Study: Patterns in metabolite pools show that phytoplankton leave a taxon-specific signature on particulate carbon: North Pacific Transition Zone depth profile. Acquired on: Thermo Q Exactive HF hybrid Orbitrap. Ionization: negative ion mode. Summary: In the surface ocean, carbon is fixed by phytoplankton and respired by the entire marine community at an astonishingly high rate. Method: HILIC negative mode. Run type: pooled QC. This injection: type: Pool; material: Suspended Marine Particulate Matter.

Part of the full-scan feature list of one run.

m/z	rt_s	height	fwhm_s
115.932	338	1.7e5	14
515.773	338	1.6e5	13
199.170	339	1.7e5	36
61.027	341	3.2e5	60
435.805	341	1.6e5	17
187.061	341	9.1e4	11
107.035	342	4.1e5	6
560.877	342	2.9e5	22
348.870	342	1.7e5	24
132.056	342	2.8e5	6
120.056	342	1.7e5	9
105.045	342	1.1e5	5
140.071	342	8.5e4	14
111.019	343	1.9e5	37
145.051	343	1.7e5	6
60.975	343	1.3e5	6
134.035	344	1.8e5	6
82.029	344	1.8e5	12
110.035	344	1.7e5	7
81.045	344	1.7e5	35
92.024	344	1.4e5	12
97.040	344	1.3e5	5
136.051	344	1.1e5	7
116.906	344	7.9e4	9
227.523	345	2.0e5	18
86.024	345	1.9e5	26
72.992	346	2.1e5	8
226.054	346	1.3e5	18
339.051	347	1.7e5	14
311.170	347	1.4e5	24
158.911	347	9.9e4	17
143.034	349	2.0e5	121
306.069	349	1.9e5	37
84.008	350	3.2e5	404
79.956	350	2.7e5	20
129.055	350	1.8e5	27
116.928	351	3.8e5	26
61.028	351	2.4e5	13
243.063	351	2.2e5	26
80.916	351	1.2e5	10
268.072	353	1.0e5	9
154.087	354	1.9e5	29
348.871	354	9.3e4	4
61.009	355	1.4e5	9
421.169	356	1.0e5	6
227.521	357	2.2e5	39
60.974	357	1.5e5	7
100.985	357	1.4e5	87
140.071	358	8.0e4	9
325.185	359	1.5e5	9
60.974	359	1.4e5	16
102.055	361	7.7e4	13
171.066	363	1.4e5	11
281.249	363	1.2e5	25
251.079	363	9.5e4	5
61.002	364	4.3e5	13
138.019	364	1.1e5	13
311.170	365	1.3e5	43
117.018	365	1.0e5	20
60.979	366	2.0e5	15
210.060	366	1.3e5	8
115.003	366	9.9e4	7
227.526	367	1.7e5	28
98.024	368	1.7e5	32
226.054	369	1.1e5	30
158.911	369	1.1e5	13
91.029	372	4.1e5	6
82.029	372	3.7e5	5
110.035	372	1.9e5	7
112.998	372	1.5e5	27
100.039	372	1.3e5	51
132.056	373	3.0e5	5
114.019	373	2.2e5	4
145.051	373	2.1e5	8
120.056	373	1.7e5	5
60.974	373	1.7e5	15
134.035	373	1.3e5	16
127.897	373	9.6e4	13
562.876	373	9.3e4	9
238.128	374	1.5e5	45
110.024	374	9.8e4	11
140.986	374	8.5e4	8
173.045	375	9.5e4	18
72.992	377	1.9e5	53
61.010	377	1.7e5	20
60.980	377	1.2e5	6
421.170	377	1.0e5	10
102.055	378	1.4e5	12
325.185	379	8.3e4	6
206.047	380	1.6e5	83
348.870	380	1.3e5	17
382.208	380	8.7e4	15
60.974	382	1.9e5	13
116.928	384	3.7e5	58
158.008	384	1.4e5	30
117.018	385	1.1e5	15
562.875	386	1.3e5	5
156.066	386	7.6e4	6
61.007	387	1.9e5	5
130.930	387	7.0e4	5
